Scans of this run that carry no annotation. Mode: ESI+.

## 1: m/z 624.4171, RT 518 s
mz,intensity
124.999,8
125.130,3
184.073,100
185.085,5
186.076,5
217.156,3
269.221,3
311.254,29
312.259,10
333.167,10
334.165,7
337.105,17
339.113,4
354.189,4
355.282,4
404.218,3
594.410,27
595.416,7
618.446,3
621.439,7
622.408,5
624.425,53

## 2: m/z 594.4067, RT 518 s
mz,intensity
125.001,14
184.075,100
185.073,6
186.082,8
223.202,8
239.128,8
243.124,6
289.287,7
307.227,8
311.254,65
312.260,11
316.263,6
329.243,7
333.159,10
377.203,10
406.252,9
485.270,8
526.728,8
576.415,7
591.381,12
592.399,8
594.410,61

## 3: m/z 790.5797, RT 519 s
mz,intensity
89.060,11
133.083,8
150.068,16
168.076,22
177.114,7
184.075,69
184.101,15
185.081,15
233.180,8
242.140,10
251.241,8
281.285,10
351.200,8
399.219,6
408.255,7
439.279,13
472.341,6
485.119,8
773.564,19
790.589,100

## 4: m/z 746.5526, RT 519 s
mz,intensity
131.069,10
133.083,15
135.120,11
168.074,11
184.071,81
185.074,9
186.077,10
222.107,12
307.185,10
325.282,10
355.288,10
457.299,17
462.287,14
483.367,13
522.436,9
563.561,14
638.845,15
714.398,12
729.534,13
730.523,14
744.320,9
746.562,100

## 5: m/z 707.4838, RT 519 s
mz,intensity
178.119,6
184.076,48
185.076,6
296.074,5
311.258,13
329.177,8
334.190,5
338.108,4
355.280,5
388.253,4
411.234,4
421.229,4
422.245,4
447.819,6
501.736,6
522.464,5
527.916,5
585.198,4
645.373,4
646.302,6
659.462,4
707.492,100

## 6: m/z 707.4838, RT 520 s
mz,intensity
125.002,4
184.074,28
205.061,4
225.221,3
311.255,6
333.321,4
355.285,5
365.141,3
377.165,4
391.701,4
393.273,3
399.216,5
421.238,4
540.457,4
595.671,3
648.416,4
658.446,6
659.445,4
703.531,4
704.461,5
704.541,5
707.491,100

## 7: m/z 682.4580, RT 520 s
mz,intensity
119.085,7
165.059,7
184.074,100
185.076,9
210.078,8
271.258,8
311.261,12
332.258,7
388.247,11
395.222,12
399.207,8
459.259,8
506.751,7
533.303,7
546.282,7
618.414,17
619.412,13
620.495,7
679.451,13
679.764,7
680.447,27
682.468,20

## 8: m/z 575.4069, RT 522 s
mz,intensity
184.074,8
186.122,13
234.094,10
279.224,6
309.079,7
311.254,33
312.273,14
322.309,6
332.712,11
333.163,9
339.167,8
349.199,10
351.237,10
445.260,9
452.808,9
501.304,8
505.356,8
572.308,7
573.424,8
575.414,100

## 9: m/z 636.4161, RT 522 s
mz,intensity
85.102,9
125.007,7
184.074,100
187.165,9
196.070,7
221.146,7
265.107,9
283.266,13
311.254,26
351.259,9
368.174,10
373.674,10
388.251,9
393.214,9
399.140,8
405.253,7
408.323,9
427.290,9
530.304,8
606.415,12
634.363,11
634.435,9

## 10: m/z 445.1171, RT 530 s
mz,intensity
97.994,6
147.067,12
149.048,9
162.095,5
167.065,5
184.071,6
201.127,5
209.191,7
223.074,5
225.042,6
227.105,5
233.194,7
237.223,12
247.209,7
342.021,6
359.027,8
360.033,7
402.153,5
428.269,5
429.091,14
443.221,5
443.333,100

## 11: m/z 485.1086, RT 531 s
mz,intensity
109.103,3
133.085,5
133.102,5
184.071,5
216.204,3
223.063,5
223.208,3
225.049,7
227.046,6
237.218,4
239.092,4
249.185,5
249.223,4
263.161,4
278.259,4
282.056,5
299.090,4
301.067,3
357.063,3
373.099,6
465.374,4
485.114,100

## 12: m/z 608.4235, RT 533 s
mz,intensity
125.000,14
168.082,16
184.074,100
185.075,31
210.121,9
212.147,9
243.060,8
252.205,9
262.129,8
297.242,10
311.259,12
319.261,8
333.174,12
337.099,10
338.197,8
370.359,8
490.726,9
587.360,8
605.320,10
605.920,9
606.364,9
608.422,52

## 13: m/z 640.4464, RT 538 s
mz,intensity
108.085,7
184.072,100
185.083,9
237.221,7
311.257,19
330.242,6
333.168,10
336.191,7
341.263,7
366.137,9
445.302,6
481.284,7
492.948,7
545.328,7
583.894,7
594.409,6
608.428,42
609.432,10
610.427,9
637.463,8
638.439,10
638.918,7

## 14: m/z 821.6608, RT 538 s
mz,intensity
104.123,8
168.081,9
177.093,8
184.073,100
260.197,7
427.256,8
437.270,7
482.216,8
495.273,6
508.347,9
818.553,7
819.698,5
821.669,18

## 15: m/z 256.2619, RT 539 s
mz,intensity
133.105,4
149.135,3
183.167,4
191.974,4
209.122,3
218.196,4
220.213,5
237.191,3
239.232,3
253.235,3
254.241,5
256.264,100

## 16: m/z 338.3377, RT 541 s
mz,intensity
100.075,4
123.113,6
127.165,4
151.099,5
152.104,5
181.194,4
194.082,3
195.088,4
196.087,4
205.097,3
211.938,3
224.128,62
225.131,11
226.135,3
251.237,3
277.209,4
293.178,3
297.308,5
319.298,3
336.179,3
336.253,100
338.341,8

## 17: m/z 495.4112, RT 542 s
mz,intensity
137.103,2
153.135,2
155.096,2
229.189,2
237.219,16
238.225,3
245.188,3
257.270,3
259.165,2
259.203,100
260.207,21
261.183,3
261.207,6
262.209,2
263.238,3
277.214,6
278.212,2
372.673,2
382.255,2
493.274,3
493.327,3

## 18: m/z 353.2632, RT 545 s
mz,intensity
107.084,6
135.119,6
141.093,5
177.202,6
179.012,6
203.129,6
223.131,6
237.230,8
243.206,6
268.267,8
282.273,6
295.281,5
303.299,11
313.292,15
321.315,24
325.202,6
331.303,35
332.310,8
334.304,9
338.342,100
351.230,10
353.264,21

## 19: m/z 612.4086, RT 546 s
mz,intensity
108.087,9
117.094,13
130.066,8
175.134,19
184.075,23
185.077,11
186.124,15
320.193,9
323.257,9
331.236,8
365.139,8
365.277,8
375.244,13
378.336,31
379.333,14
451.244,9
601.929,11
605.082,9
609.416,12
609.930,11
610.426,19
612.413,100

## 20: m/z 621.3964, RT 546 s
mz,intensity
96.092,8
133.090,9
155.100,9
184.074,23
186.122,9
261.120,8
282.163,10
291.231,10
313.140,9
333.184,10
336.262,9
337.107,27
338.113,9
343.758,9
374.109,8
384.222,12
389.203,13
561.340,9
618.394,15
618.924,32
619.421,20
621.401,100

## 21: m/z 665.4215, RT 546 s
mz,intensity
164.158,8
184.074,26
237.222,9
255.100,8
294.187,8
333.168,10
333.244,11
335.260,8
337.109,11
338.338,12
378.333,18
382.180,8
405.764,9
421.212,9
448.278,8
465.507,8
547.921,10
662.400,12
662.473,11
662.950,23
663.447,24
665.431,100

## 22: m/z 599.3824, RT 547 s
mz,intensity
175.128,20
177.111,11
186.126,21
214.142,14
233.183,13
273.191,8
301.146,19
302.225,9
307.261,11
309.229,9
313.174,10
331.222,9
335.186,11
337.272,15
353.266,15
537.832,8
588.909,12
596.412,10
596.913,17
597.021,8
597.417,32
599.387,100

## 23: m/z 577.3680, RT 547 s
mz,intensity
124.085,8
144.088,8
177.115,8
179.076,10
184.070,8
237.223,8
261.110,7
287.186,7
291.170,7
305.253,11
322.289,12
337.103,12
338.115,8
341.225,9
345.250,7
353.270,8
461.760,8
566.387,9
566.894,9
574.892,15
575.394,21
577.376,100

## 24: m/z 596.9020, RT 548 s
mz,intensity
117.090,41
133.086,100
281.057,31
299.054,35
300.233,30
301.143,36
302.207,50
311.259,36
329.251,37
333.175,77
334.757,30
343.311,31
353.263,54
494.310,42
495.311,34
523.270,38
572.400,44
578.588,31
586.415,41
588.390,55
593.395,45
594.927,35

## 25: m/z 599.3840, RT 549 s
mz,intensity
133.088,5
177.110,7
215.140,8
221.134,7
233.176,7
255.267,6
271.203,5
300.707,4
301.197,5
311.164,5
323.177,5
331.211,6
337.309,5
353.260,7
365.137,9
367.261,7
505.321,5
588.389,6
596.911,19
597.344,5
597.406,17
599.385,100

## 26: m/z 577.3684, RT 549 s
mz,intensity
175.221,5
177.108,6
184.074,9
190.134,5
241.147,5
243.150,4
245.160,5
265.169,5
337.270,7
350.776,5
393.257,4
457.844,5
468.290,4
473.284,7
555.332,5
566.385,5
566.879,11
574.378,5
574.897,8
575.374,5
575.404,8
577.374,100

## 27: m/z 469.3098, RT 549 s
mz,intensity
123.080,6
184.073,10
231.176,5
232.110,7
232.171,10
235.210,5
237.222,43
249.226,5
250.219,5
251.232,10
259.202,17
260.207,15
273.223,6
285.190,11
299.213,7
325.212,5
329.652,7
392.760,7
444.216,5
467.312,22
467.810,7
469.313,100

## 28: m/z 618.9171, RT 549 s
mz,intensity
116.074,21
131.145,19
144.083,19
177.107,22
184.077,34
185.072,22
232.126,25
233.175,19
243.128,19
333.173,25
337.309,28
353.262,28
354.268,17
371.257,19
384.186,30
479.216,19
489.338,17
559.275,21
577.878,22
616.445,28
616.947,16
618.922,100

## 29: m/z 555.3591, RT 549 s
mz,intensity
133.087,6
155.097,5
177.112,7
184.074,17
221.137,8
223.096,7
238.223,7
301.139,8
303.168,5
303.231,7
317.246,10
359.772,6
439.250,8
514.110,5
517.287,5
544.348,6
544.865,10
552.397,14
552.881,8
553.244,12
553.392,13
555.359,100

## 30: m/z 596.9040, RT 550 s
mz,intensity
133.085,18
184.072,19
186.131,17
237.217,16
243.159,15
273.177,13
283.839,13
296.700,14
298.165,13
299.062,19
302.214,15
317.168,17
321.279,14
337.312,14
338.105,15
345.276,15
349.264,17
382.767,13
457.314,15
588.401,17
594.426,15
596.910,100

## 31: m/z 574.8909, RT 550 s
mz,intensity
133.084,23
177.114,24
221.139,22
251.236,22
263.240,33
269.134,25
301.143,31
311.255,27
312.262,31
321.241,54
325.244,31
333.193,21
337.104,47
337.271,40
337.308,96
354.275,28
461.269,26
564.897,25
565.422,24
566.385,61
572.384,23
574.895,100

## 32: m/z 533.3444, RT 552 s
mz,intensity
133.065,4
133.092,5
177.109,5
184.070,5
221.140,5
243.152,5
251.235,18
265.161,6
273.216,8
274.220,8
281.252,4
283.202,6
284.206,5
285.224,13
297.239,5
417.235,9
417.740,8
475.303,5
522.850,5
530.874,7
531.371,9
533.349,100

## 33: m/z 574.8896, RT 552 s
mz,intensity
166.088,11
184.075,11
250.088,21
254.141,11
266.139,12
291.229,15
298.244,11
307.255,10
315.194,10
321.277,19
323.274,11
325.274,16
327.208,19
335.204,11
337.310,12
377.211,10
380.160,10
427.309,12
566.391,24
566.874,14
569.952,10
574.897,100

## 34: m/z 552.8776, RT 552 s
mz,intensity
133.085,31
177.112,51
237.215,32
285.228,25
289.216,100
299.285,27
301.143,46
303.228,42
304.260,37
305.256,27
307.255,42
333.179,24
333.234,26
343.325,39
359.200,32
439.249,25
450.274,44
544.370,68
544.874,41
550.338,25
551.356,29
552.883,90

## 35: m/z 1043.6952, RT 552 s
mz,intensity
133.086,6
168.071,6
177.114,7
184.068,4
497.365,5
1039.737,6
1040.775,6
1041.622,4
1041.724,6
1043.700,100

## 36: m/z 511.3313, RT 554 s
mz,intensity
133.083,6
177.110,6
184.067,6
199.125,13
211.239,5
251.236,10
259.167,6
259.203,16
263.233,10
265.165,6
273.217,28
274.221,5
276.159,6
291.232,9
333.178,8
395.222,5
438.280,6
500.340,9
508.291,5
509.313,5
509.353,7
511.333,100

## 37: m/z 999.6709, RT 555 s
mz,intensity
173.041,2
184.077,2
185.076,2
458.291,3
467.333,2
471.439,2
679.419,2
995.728,6
996.426,2
996.626,3
996.711,4
999.679,100

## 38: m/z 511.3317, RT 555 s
mz,intensity
177.111,8
199.127,7
210.118,7
221.138,18
222.145,6
232.122,7
239.159,6
251.234,7
259.201,6
263.239,10
265.166,6
273.220,22
274.221,6
277.214,7
395.219,6
486.821,5
500.334,5
500.845,7
508.856,11
509.296,11
509.347,5
511.333,100

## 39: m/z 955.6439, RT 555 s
mz,intensity
89.062,3
138.050,3
144.814,3
146.984,5
184.072,4
211.241,3
366.150,2
421.253,2
510.387,3
533.380,3
553.260,5
554.257,2
951.693,5
952.717,4
953.570,3
953.663,2
955.657,100

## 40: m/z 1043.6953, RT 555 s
mz,intensity
184.079,3
204.085,2
231.084,3
553.243,2
679.422,3
814.548,3
956.638,2
1038.738,4
1038.830,3
1039.744,7
1040.655,4
1040.756,5
1041.635,3
1043.703,100

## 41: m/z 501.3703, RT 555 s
mz,intensity
112.890,6
155.110,5
166.090,12
188.101,6
209.195,4
221.137,6
249.224,12
251.135,8
251.237,100
252.239,21
253.148,6
263.243,11
265.162,4
267.226,7
273.217,5
283.264,7
299.182,6
310.214,6
481.359,5
499.260,7
499.334,6
501.374,84

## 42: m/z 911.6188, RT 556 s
mz,intensity
133.086,3
184.073,7
273.159,3
317.189,3
430.309,2
553.257,7
554.231,2
554.263,2
652.614,4
876.529,2
895.526,3
906.662,4
907.670,5
908.081,3
908.614,2
908.663,3
911.625,100

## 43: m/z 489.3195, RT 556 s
mz,intensity
133.083,21
155.102,17
177.113,14
218.127,8
221.141,15
232.140,9
237.221,80
238.221,29
239.202,12
251.238,93
252.242,20
253.244,10
299.313,9
373.218,10
413.253,9
464.807,9
478.330,15
478.822,10
487.269,10
487.313,9
487.356,14
489.321,100

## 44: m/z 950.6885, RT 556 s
mz,intensity
133.086,14
138.059,9
177.115,9
184.075,30
221.141,9
251.241,7
421.314,7
430.845,10
728.427,8
934.675,8
948.677,10
950.701,100

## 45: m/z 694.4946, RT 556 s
mz,intensity
184.074,100
185.075,7
185.117,3
211.079,4
251.235,11
252.245,4
306.203,5
327.286,3
331.772,4
335.193,4
337.106,3
363.166,3
379.293,4
421.254,4
443.268,5
482.326,5
664.445,9
691.477,4
692.464,4
694.497,46

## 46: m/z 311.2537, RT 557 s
mz,intensity
125.096,6
127.039,3
181.159,3
201.108,3
209.117,4
209.187,3
233.227,3
237.115,9
251.237,100
252.241,18
255.120,4
271.221,3
273.219,32
275.273,3
279.210,6
291.225,5
293.287,3
297.222,6
309.135,3
309.231,3
309.288,4
311.253,13

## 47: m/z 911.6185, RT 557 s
mz,intensity
177.114,2
184.071,7
197.102,2
300.295,2
313.319,2
448.825,2
553.246,2
652.625,3
673.381,2
876.690,1
907.679,5
908.682,6
909.671,1
911.625,100

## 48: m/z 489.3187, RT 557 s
mz,intensity
64.093,5
124.080,6
133.086,14
155.101,6
177.116,28
221.138,16
223.215,5
237.186,7
237.221,58
238.224,15
239.201,11
240.202,6
243.151,8
251.238,100
252.240,20
265.168,8
373.219,6
459.292,6
478.330,9
478.824,7
486.826,11
489.320,78

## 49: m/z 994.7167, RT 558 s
mz,intensity
133.085,36
177.113,11
178.119,13
184.074,34
238.112,14
445.746,13
703.472,12
719.512,10
911.617,11
912.639,12
978.703,15
991.593,10
994.728,100

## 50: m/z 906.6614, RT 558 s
mz,intensity
133.086,29
141.164,8
157.081,10
177.109,20
184.077,22
185.077,12
251.236,10
451.309,9
504.314,11
554.257,7
889.667,8
903.589,11
904.546,10
906.668,100

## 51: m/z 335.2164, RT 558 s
mz,intensity
91.055,7
93.076,6
123.119,5
149.024,10
168.028,16
177.120,7
181.200,6
223.089,9
232.096,7
251.240,5
275.210,5
277.170,6
291.267,5
292.228,4
297.236,5
317.260,5
319.312,4
333.170,35
333.236,8
333.276,16
333.338,9
335.221,100

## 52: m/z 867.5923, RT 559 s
mz,intensity
104.109,2
184.073,5
204.093,4
469.335,2
521.358,2
805.594,3
847.622,1
856.245,2
861.984,2
863.650,5
864.642,2
865.646,2
865.706,2
867.602,100

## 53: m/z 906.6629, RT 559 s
mz,intensity
111.123,18
133.094,17
161.116,7
175.103,14
177.117,7
184.076,41
224.169,10
231.164,10
583.202,8
707.916,10
851.536,7
889.650,15
903.593,9
904.554,7
906.672,100

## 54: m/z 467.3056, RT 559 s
mz,intensity
111.121,8
133.085,26
155.098,9
163.158,9
171.139,14
177.115,13
199.124,16
210.117,9
219.207,10
221.138,14
232.132,12
237.219,10
255.231,17
259.207,11
265.169,12
273.216,16
327.198,8
351.202,12
362.222,8
456.327,12
465.287,9
467.309,100

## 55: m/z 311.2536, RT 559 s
mz,intensity
121.101,10
125.095,11
127.040,27
138.097,8
164.125,9
183.103,19
201.114,10
209.116,25
221.191,18
237.113,19
237.185,13
238.121,15
251.237,100
252.241,29
255.124,11
273.219,35
291.224,12
293.248,31
294.258,10
295.291,12
309.291,14
311.256,49

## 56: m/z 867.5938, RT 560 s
mz,intensity
184.074,9
186.079,2
193.157,3
377.253,2
427.242,2
714.297,1
800.392,2
856.112,2
863.558,1
863.644,5
864.653,2
865.577,2
867.599,100

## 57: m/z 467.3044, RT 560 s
mz,intensity
155.100,6
166.089,11
177.113,7
184.074,5
200.174,5
203.103,5
210.114,5
221.142,8
224.100,5
254.133,6
323.149,4
351.205,15
351.700,15
352.220,5
360.769,5
362.225,6
456.315,7
456.825,10
463.963,5
465.302,5
465.334,5
467.308,100

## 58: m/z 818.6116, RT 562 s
mz,intensity
99.010,5
125.006,5
133.087,4
177.114,7
178.107,5
184.073,100
185.084,7
186.077,4
233.087,6
282.271,5
325.272,6
439.311,8
503.289,5
504.327,6
519.862,5
564.519,4
621.371,7
773.490,5
815.048,4
816.518,4
818.616,41

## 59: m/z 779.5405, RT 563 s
mz,intensity
119.088,3
124.999,3
146.989,4
168.078,11
177.109,5
184.074,32
185.083,9
186.080,3
187.100,3
195.147,4
204.086,4
262.706,5
311.301,4
337.090,5
479.315,4
530.327,5
591.571,4
775.600,5
776.609,7
777.576,6
777.623,4
779.551,100

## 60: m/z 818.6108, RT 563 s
mz,intensity
124.999,5
133.083,7
168.082,5
177.113,12
184.018,5
184.074,100
185.081,5
272.824,7
333.173,5
437.331,5
451.256,6
504.329,8
535.310,6
549.500,5
800.557,8
801.592,13
815.544,9
815.620,11
816.528,7
816.573,12
816.636,7
818.621,58

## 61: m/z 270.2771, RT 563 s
mz,intensity
111.116,14
135.953,5
143.086,5
158.152,4
192.189,6
233.230,7
253.280,5
267.233,4
268.172,6
268.234,12
270.280,100

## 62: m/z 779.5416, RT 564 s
mz,intensity
150.071,2
168.076,2
169.108,3
184.072,20
210.081,3
333.179,3
337.109,2
465.316,2
467.311,2
536.465,2
595.704,3
776.464,2
776.565,2
777.615,3
779.548,100

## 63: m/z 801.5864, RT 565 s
mz,intensity
124.994,5
133.085,11
168.079,13
177.109,8
184.074,100
185.077,14
283.186,8
283.262,12
311.208,5
442.275,5
491.081,6
504.335,10
547.319,8
549.481,9
638.457,6
716.934,9
798.545,12
798.630,5
799.568,7
800.025,7
801.591,30

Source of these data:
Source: Tunicata
Instrument: Bruker Maxis qTOF
Preparation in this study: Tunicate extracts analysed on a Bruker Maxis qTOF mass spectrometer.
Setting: South Africa marine collection
Material: tunicate extract
Method: Bruker Maxis qTOF
Dataset: South African Tunicate Collection
